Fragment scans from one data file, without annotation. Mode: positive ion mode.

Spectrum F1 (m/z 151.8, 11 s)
(88.9,75)
(110.9,33)
(123.1,4)
(133.0,100)
(134.0,16)
(135.0,20)
(137.9,45)
(146.7,79)

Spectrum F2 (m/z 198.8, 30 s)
(130.9,14)
(137.9,23)
(154.0,10)
(155.1,16)
(162.8,60)
(166.1,5)
(167.0,59)
(180.0,23)
(181.0,100)

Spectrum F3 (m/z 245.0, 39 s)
(94.9,17)
(110.9,83)
(135.0,13)
(140.8,24)
(167.1,6)
(213.0,11)
(215.0,6)
(217.0,10)
(226.2,18)
(227.1,100)
(228.1,22)

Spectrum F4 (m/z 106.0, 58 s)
(59.9,7)
(87.9,100)
(89.0,5)
(90.9,20)
(99.8,42)

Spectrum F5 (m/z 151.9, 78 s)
(60.9,3)
(88.9,99)
(93.0,7)
(109.0,4)
(117.0,3)
(125.8,15)
(133.0,56)
(134.1,11)
(135.0,9)
(137.9,62)
(139.4,6)
(146.6,100)

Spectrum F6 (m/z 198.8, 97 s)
(68.9,5)
(130.9,55)
(138.0,32)
(154.0,10)
(155.0,10)
(162.8,58)
(166.0,25)
(167.0,100)
(180.0,38)
(181.0,99)

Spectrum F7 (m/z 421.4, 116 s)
(146.8,11)
(202.9,5)
(220.9,4)
(321.1,100)
(322.1,11)
(403.1,2)

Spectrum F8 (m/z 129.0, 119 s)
(68.9,17)
(74.0,67)
(82.9,17)
(89.0,3)
(100.9,3)
(110.9,48)
(112.0,20)
(114.5,43)
(116.9,71)
(123.3,100)
(125.9,76)

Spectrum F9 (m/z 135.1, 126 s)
(72.0,5)
(81.0,6)
(86.0,100)
(86.9,8)
(89.0,7)
(89.9,2)
(116.0,20)
(116.9,71)
(122.9,10)

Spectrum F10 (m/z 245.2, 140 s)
(83.0,26)
(94.9,29)
(98.9,12)
(110.9,100)
(124.9,20)
(141.0,35)
(163.0,23)
(164.1,25)
(167.0,28)
(174.0,18)
(176.9,21)
(182.6,24)
(186.0,14)
(186.9,30)
(199.4,6)
(201.0,56)
(212.9,40)
(214.0,16)
(217.1,84)
(227.1,52)
(228.1,47)
(232.9,14)

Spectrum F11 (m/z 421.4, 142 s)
(146.8,11)
(202.9,5)
(221.0,4)
(321.1,100)
(322.1,13)
(363.2,3)
(403.2,3)

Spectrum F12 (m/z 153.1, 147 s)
(68.9,78)
(88.9,98)
(92.9,5)
(111.0,10)
(120.9,92)
(134.0,5)
(135.0,39)
(138.0,47)
(146.7,100)

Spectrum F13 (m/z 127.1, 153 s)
(57.0,2)
(80.9,11)
(84.9,16)
(95.0,7)
(99.0,6)
(108.8,100)
(114.9,6)

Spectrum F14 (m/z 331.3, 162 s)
(193.0,10)
(203.1,10)
(215.1,6)
(240.3,31)
(255.2,6)
(271.1,11)
(273.2,100)
(274.2,7)
(285.1,12)
(287.1,11)
(295.0,4)
(312.2,9)
(313.1,37)

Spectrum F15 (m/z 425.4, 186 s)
(195.0,5)
(202.1,8)
(253.1,9)
(255.0,4)
(267.1,5)
(281.1,11)
(293.1,6)
(295.1,12)
(323.2,10)
(337.2,12)
(343.1,13)
(351.2,12)
(357.2,11)
(364.2,11)
(365.2,55)
(366.2,22)
(367.2,39)
(368.3,6)
(389.3,9)
(406.3,29)
(407.2,100)
(408.2,17)

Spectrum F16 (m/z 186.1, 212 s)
(68.9,2)
(98.9,9)
(104.9,34)
(153.0,39)
(167.0,14)
(168.0,7)
(168.9,100)

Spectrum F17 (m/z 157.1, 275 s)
(74.0,6)
(102.0,5)
(110.0,51)
(112.0,24)
(124.0,6)
(124.8,100)
(138.1,3)
(139.0,7)

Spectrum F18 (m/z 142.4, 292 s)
(59.9,13)
(83.0,5)
(96.0,8)
(110.0,14)
(110.9,23)
(124.0,39)
(125.0,18)
(129.9,100)
(130.4,33)

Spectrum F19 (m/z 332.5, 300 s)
(100.0,18)
(193.0,16)
(203.1,14)
(219.0,9)
(233.1,10)
(235.1,8)
(240.2,79)
(241.1,18)
(245.1,12)
(249.2,7)
(271.2,11)
(273.2,100)
(274.2,15)
(275.1,80)
(277.0,11)
(287.2,50)
(289.2,23)
(297.1,8)
(305.2,22)
(313.2,12)
(314.2,24)
(315.1,94)

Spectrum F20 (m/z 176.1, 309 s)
(60.0,3)
(62.8,5)
(116.0,2)
(147.0,4)
(148.9,100)
(157.0,17)
(158.0,12)

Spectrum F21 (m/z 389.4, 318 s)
(122.0,7)
(251.1,3)
(255.2,4)
(261.2,3)
(273.2,6)
(287.2,3)
(289.2,4)
(301.1,8)
(305.1,3)
(313.2,6)
(329.2,21)
(330.3,5)
(331.2,100)
(332.2,11)
(343.3,11)
(344.2,9)
(345.3,26)
(353.3,2)
(370.3,9)
(371.2,71)
(372.3,15)

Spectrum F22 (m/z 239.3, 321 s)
(110.9,23)
(123.0,23)
(133.0,23)
(151.0,5)
(153.0,5)
(156.0,5)
(158.0,15)
(165.0,5)
(177.1,2)
(179.1,22)
(180.0,6)
(181.0,45)
(182.0,25)
(193.1,31)
(194.0,5)
(207.1,26)
(220.0,6)
(221.1,100)
(222.1,9)

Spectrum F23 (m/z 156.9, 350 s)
(74.0,6)
(78.9,6)
(97.0,2)
(110.0,37)
(111.0,4)
(111.9,37)
(124.0,8)
(124.9,100)
(128.0,4)
(139.0,10)
(140.0,5)

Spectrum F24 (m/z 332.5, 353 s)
(100.0,11)
(193.0,24)
(203.1,9)
(215.2,5)
(219.2,8)
(233.0,9)
(240.3,100)
(241.3,12)
(245.1,18)
(271.1,11)
(273.2,100)
(274.2,14)
(275.1,79)
(277.1,18)
(287.2,43)
(288.1,6)
(289.2,24)
(295.2,5)
(301.2,9)
(305.2,17)
(313.2,26)
(315.1,90)

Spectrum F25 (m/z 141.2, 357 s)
(68.9,9)
(73.9,46)
(75.0,3)
(81.0,3)
(85.0,3)
(87.0,2)
(95.0,24)
(96.0,48)
(97.0,7)
(99.0,4)
(108.9,6)
(120.5,4)
(122.9,86)
(129.3,100)
(130.0,4)

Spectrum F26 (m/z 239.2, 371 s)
(110.9,31)
(123.0,24)
(124.9,3)
(133.0,24)
(151.0,6)
(153.0,6)
(156.0,5)
(158.0,10)
(177.0,5)
(179.0,26)
(180.1,12)
(181.0,36)
(182.0,21)
(193.0,35)
(195.1,3)
(207.1,34)
(220.0,6)
(221.1,100)
(222.1,5)

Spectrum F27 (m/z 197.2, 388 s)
(68.9,21)
(82.9,26)
(110.9,7)
(122.9,93)
(124.9,19)
(137.0,8)
(139.0,27)
(153.0,5)
(160.9,15)
(161.9,4)
(165.0,100)
(166.0,4)
(178.2,7)
(179.1,52)
(180.0,5)

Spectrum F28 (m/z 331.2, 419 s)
(193.1,14)
(203.0,12)
(271.1,8)
(273.2,100)
(274.2,3)
(285.1,7)
(287.1,17)
(313.1,51)

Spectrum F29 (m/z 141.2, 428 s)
(68.9,8)
(73.9,44)
(75.0,2)
(81.0,3)
(85.0,2)
(95.0,21)
(95.9,48)
(97.0,5)
(99.0,3)
(108.9,5)
(120.5,3)
(122.9,67)
(128.8,9)
(129.3,100)

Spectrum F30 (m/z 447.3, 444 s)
(273.2,4)
(313.3,4)
(331.2,9)
(333.1,6)
(347.3,7)
(359.3,14)
(365.3,4)
(371.3,11)
(373.2,5)
(379.2,3)
(385.4,2)
(387.3,22)
(388.4,9)
(389.3,100)
(390.3,21)
(401.3,13)
(402.3,11)
(403.3,12)
(411.2,6)
(428.3,8)
(429.3,57)
(430.3,14)

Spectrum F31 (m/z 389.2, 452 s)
(122.0,8)
(251.1,4)
(273.2,8)
(301.2,4)
(329.2,15)
(330.2,4)
(331.2,100)
(332.2,20)
(343.2,10)
(344.2,9)
(345.2,24)
(370.2,4)
(371.2,33)
(372.3,19)

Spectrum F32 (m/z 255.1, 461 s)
(123.0,19)
(124.9,21)
(127.0,3)
(137.0,10)
(139.0,13)
(172.3,3)
(172.9,37)
(181.0,30)
(182.9,34)
(186.8,100)
(194.0,7)
(195.0,9)
(196.0,6)
(197.0,5)
(209.0,2)
(213.1,8)
(223.0,22)
(236.1,6)
(237.1,33)

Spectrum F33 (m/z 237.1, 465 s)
(109.0,9)
(110.9,3)
(123.0,36)
(125.0,8)
(137.0,13)
(142.9,5)
(149.0,3)
(159.1,6)
(163.0,3)
(169.0,10)
(177.1,100)
(179.1,65)
(191.1,10)
(192.1,4)
(193.0,13)
(195.0,11)
(201.0,18)
(202.9,9)
(205.1,10)
(218.1,14)
(219.1,47)

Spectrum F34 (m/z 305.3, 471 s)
(91.0,7)
(123.0,12)
(191.0,7)
(212.2,87)
(213.3,3)
(217.1,15)
(243.1,3)
(245.1,37)
(247.1,100)
(259.2,16)
(260.2,3)
(261.1,49)
(273.2,7)
(277.1,9)
(286.1,16)
(287.1,93)
(288.1,16)

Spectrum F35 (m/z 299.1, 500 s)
(135.0,5)
(158.1,4)
(186.2,6)
(187.1,3)
(210.9,66)
(212.1,3)
(217.0,6)
(225.1,23)
(239.2,3)
(241.1,4)
(243.1,14)
(253.1,8)
(255.1,5)
(263.2,5)
(267.2,3)
(271.0,100)
(272.1,8)
(280.2,8)
(281.2,17)

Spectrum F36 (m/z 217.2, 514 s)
(68.9,14)
(70.0,3)
(80.9,7)
(134.9,100)
(136.0,6)
(155.0,6)
(173.0,31)
(184.1,3)
(185.0,15)
(198.1,6)
(199.1,38)
(200.0,6)

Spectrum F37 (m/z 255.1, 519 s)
(94.9,6)
(111.0,3)
(123.0,15)
(124.9,54)
(127.0,4)
(137.0,10)
(138.9,33)
(172.1,5)
(172.9,31)
(179.0,3)
(181.0,27)
(183.0,81)
(187.0,100)
(194.1,4)
(195.0,8)
(196.1,5)
(197.1,8)
(213.0,11)
(219.1,6)
(223.1,15)
(236.1,4)
(237.1,31)

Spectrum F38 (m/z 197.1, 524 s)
(68.9,24)
(82.9,19)
(123.0,76)
(124.9,19)
(137.0,7)
(138.9,25)
(152.0,8)
(153.0,6)
(160.8,72)
(161.8,7)
(165.0,100)
(169.1,7)
(178.1,15)
(179.1,58)
(180.0,5)

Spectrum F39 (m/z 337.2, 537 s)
(181.1,6)
(193.0,4)
(223.1,6)
(235.1,7)
(237.1,5)
(249.1,24)
(255.0,5)
(263.2,5)
(269.0,10)
(275.2,6)
(276.2,9)
(277.2,32)
(278.2,23)
(279.1,100)
(280.1,9)
(291.1,7)
(292.2,5)
(293.2,10)
(305.2,7)
(318.2,11)
(319.1,61)
(320.2,11)

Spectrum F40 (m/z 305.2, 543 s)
(123.0,11)
(191.1,11)
(203.0,7)
(212.2,91)
(213.2,3)
(217.1,20)
(223.0,3)
(245.1,33)
(246.0,7)
(247.1,92)
(248.1,17)
(249.1,3)
(259.1,23)
(260.1,6)
(261.1,46)
(262.2,3)
(269.1,10)
(273.2,11)
(277.2,10)
(286.2,15)
(287.1,100)
(288.2,29)

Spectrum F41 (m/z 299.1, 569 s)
(135.0,11)
(158.1,3)
(186.2,6)
(187.1,3)
(211.1,69)
(217.1,11)
(225.0,24)
(231.0,4)
(239.1,4)
(241.0,3)
(243.1,19)
(253.1,8)
(255.1,7)
(263.1,7)
(267.1,3)
(271.0,100)
(272.1,6)
(280.1,7)
(281.1,18)

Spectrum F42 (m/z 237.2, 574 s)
(109.0,13)
(110.9,4)
(123.0,44)
(124.9,7)
(137.0,17)
(139.0,2)
(149.0,5)
(151.0,4)
(163.0,10)
(169.0,18)
(177.0,100)
(179.0,79)
(180.0,4)
(191.1,20)
(193.0,20)
(195.1,14)
(201.0,12)
(203.0,2)
(205.1,13)
(218.1,12)
(219.1,50)
(220.0,11)

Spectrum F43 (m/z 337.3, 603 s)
(179.1,6)
(181.1,7)
(223.1,5)
(235.1,9)
(237.1,8)
(249.2,31)
(250.2,5)
(255.0,9)
(269.0,16)
(275.2,8)
(276.2,4)
(277.2,36)
(278.2,30)
(279.1,100)
(280.2,19)
(290.2,4)
(291.1,8)
(293.2,10)
(305.1,4)
(318.2,22)
(319.1,67)
(320.2,15)

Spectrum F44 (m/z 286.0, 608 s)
(110.9,31)
(123.0,9)
(125.0,27)
(134.9,79)
(137.0,16)
(165.0,57)
(181.1,43)
(197.1,38)
(203.1,60)
(217.0,56)
(225.1,38)
(227.0,48)
(229.0,5)
(239.1,9)
(240.2,31)
(241.1,26)
(253.0,21)
(267.1,51)
(268.2,100)

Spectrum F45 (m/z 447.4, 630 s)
(313.2,3)
(331.2,7)
(333.2,6)
(334.3,4)
(347.2,7)
(359.3,12)
(371.3,9)
(379.3,5)
(385.2,5)
(387.3,20)
(388.2,11)
(389.2,100)
(390.3,23)
(401.3,8)
(402.2,11)
(403.2,10)
(428.4,10)
(429.3,51)
(430.3,17)

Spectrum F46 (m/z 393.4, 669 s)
(235.1,6)
(279.2,8)
(281.1,57)
(291.2,8)
(293.2,5)
(305.2,19)
(306.2,2)
(319.1,5)
(331.2,5)
(332.3,16)
(333.2,40)
(334.3,63)
(335.2,100)
(336.2,41)
(346.3,8)
(347.2,13)
(348.2,13)
(349.2,12)
(361.2,2)
(374.3,33)
(375.2,80)
(376.2,31)

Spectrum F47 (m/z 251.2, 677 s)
(163.0,4)
(191.0,12)
(192.0,7)
(192.9,100)
(194.0,13)
(207.0,4)
(232.1,8)
(233.1,21)

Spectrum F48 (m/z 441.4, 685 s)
(273.1,16)
(311.2,6)
(315.2,58)
(316.2,4)
(329.2,6)
(353.2,7)
(359.2,12)
(367.2,4)
(381.2,17)
(382.3,6)
(383.2,20)
(384.2,15)
(395.3,22)
(396.2,6)
(399.2,100)
(405.2,13)
(413.3,9)
(422.3,13)
(423.3,50)
(424.2,12)

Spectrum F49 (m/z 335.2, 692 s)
(181.0,3)
(193.1,3)
(197.0,3)
(221.1,5)
(233.2,2)
(235.1,9)
(237.1,6)
(247.1,15)
(261.1,5)
(273.2,3)
(275.1,18)
(276.2,6)
(277.0,100)
(278.1,8)
(288.1,2)
(289.2,7)
(290.1,4)
(291.1,5)
(303.1,18)
(316.3,7)
(317.2,44)
(318.2,5)

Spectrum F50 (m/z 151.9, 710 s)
(68.9,2)
(89.0,60)
(93.0,11)
(109.0,9)
(111.0,9)
(133.0,100)
(134.0,20)
(135.0,18)
(137.9,40)
(146.7,50)

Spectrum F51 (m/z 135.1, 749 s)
(80.9,2)
(85.9,100)
(88.9,9)
(98.0,4)
(106.0,7)
(116.0,25)
(117.0,36)
(122.8,6)

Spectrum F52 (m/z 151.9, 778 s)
(63.9,3)
(89.0,24)
(93.0,10)
(107.0,5)
(109.0,7)
(111.0,24)
(123.0,3)
(124.0,3)
(132.9,100)
(134.0,12)
(135.0,19)
(138.0,14)
(139.3,4)
(146.7,22)

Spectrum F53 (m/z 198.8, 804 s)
(69.0,8)
(123.0,3)
(124.0,7)
(125.0,7)
(130.9,61)
(154.0,16)
(162.9,16)
(166.0,23)
(167.0,100)
(180.1,20)
(181.1,33)

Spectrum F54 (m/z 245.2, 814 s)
(80.9,6)
(82.9,18)
(94.9,36)
(110.8,100)
(124.7,3)
(135.0,3)
(141.0,16)
(162.9,36)
(167.0,6)
(177.0,18)
(182.8,27)
(185.0,7)
(186.1,4)
(187.0,21)
(199.1,18)
(201.0,25)
(209.1,14)
(212.1,3)
(213.0,36)
(217.0,39)
(227.0,50)
(228.2,28)

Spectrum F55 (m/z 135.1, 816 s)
(73.0,2)
(85.9,100)
(89.0,14)
(105.9,2)
(116.0,22)
(116.9,53)

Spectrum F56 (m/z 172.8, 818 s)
(90.8,20)
(104.7,70)
(112.0,2)
(131.0,2)
(152.0,10)
(155.1,6)
(160.6,100)

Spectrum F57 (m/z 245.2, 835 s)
(80.8,3)
(83.0,14)
(94.9,26)
(110.9,100)
(140.9,19)
(162.9,28)
(164.1,3)
(167.3,13)
(182.5,17)
(186.9,7)
(199.1,7)
(201.0,10)
(202.0,3)
(204.0,3)
(213.1,29)
(216.1,7)
(217.0,21)
(227.1,36)
(228.1,36)

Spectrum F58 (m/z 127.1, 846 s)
(80.9,11)
(85.0,18)
(95.0,8)
(99.0,4)
(109.0,100)
(114.9,6)

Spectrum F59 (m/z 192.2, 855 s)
(90.8,2)
(104.9,2)
(119.0,17)
(122.9,3)
(123.8,6)
(133.0,20)
(134.9,100)
(148.0,15)
(148.9,3)
(156.2,17)
(156.8,13)
(158.8,6)
(160.8,3)
(174.1,14)
(175.0,20)
(179.0,2)
(182.2,2)

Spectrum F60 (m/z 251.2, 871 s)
(123.0,6)
(163.0,11)
(191.1,13)
(193.0,100)
(205.1,6)
(207.1,17)
(219.0,5)
(232.1,4)
(233.1,19)

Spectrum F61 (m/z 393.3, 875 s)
(221.1,4)
(265.0,4)
(279.2,11)
(281.2,48)
(293.2,8)
(305.2,17)
(319.2,4)
(332.3,13)
(333.3,39)
(334.3,47)
(335.2,100)
(336.2,16)
(346.3,6)
(347.2,10)
(348.2,11)
(349.2,12)
(361.2,6)
(374.3,27)
(375.2,76)
(376.3,15)

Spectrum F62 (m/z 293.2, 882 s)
(123.0,4)
(137.1,3)
(155.0,3)
(163.0,3)
(179.1,10)
(193.1,7)
(195.2,3)
(205.1,20)
(221.1,7)
(233.1,27)
(234.1,7)
(235.1,100)
(236.0,6)
(237.1,11)
(246.1,4)
(247.1,9)
(248.1,6)
(260.1,13)
(261.1,7)
(274.2,19)
(275.1,57)
(276.2,3)

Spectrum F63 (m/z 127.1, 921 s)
(56.9,3)
(68.9,4)
(81.0,10)
(83.0,5)
(85.0,19)
(94.9,8)
(99.0,5)
(108.9,100)
(114.3,12)
(114.9,4)

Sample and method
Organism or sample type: Dunaliella tertiolecta and Alteromonas spp.
Instrument: LTQ FT
Preparation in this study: Samples collected on wafers and analysed by nanoDESI-MS on an LTQ FT, in two m/z ranges (100-500 and 500-2000).
Run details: material: bacteria and phytoplankton co-culture in medium; method: nanoDESI, m/z 100-500
Project: Microbial Sea Water Aerosol Wafer Collection NanoDESI-MS (CAICE)
Accession: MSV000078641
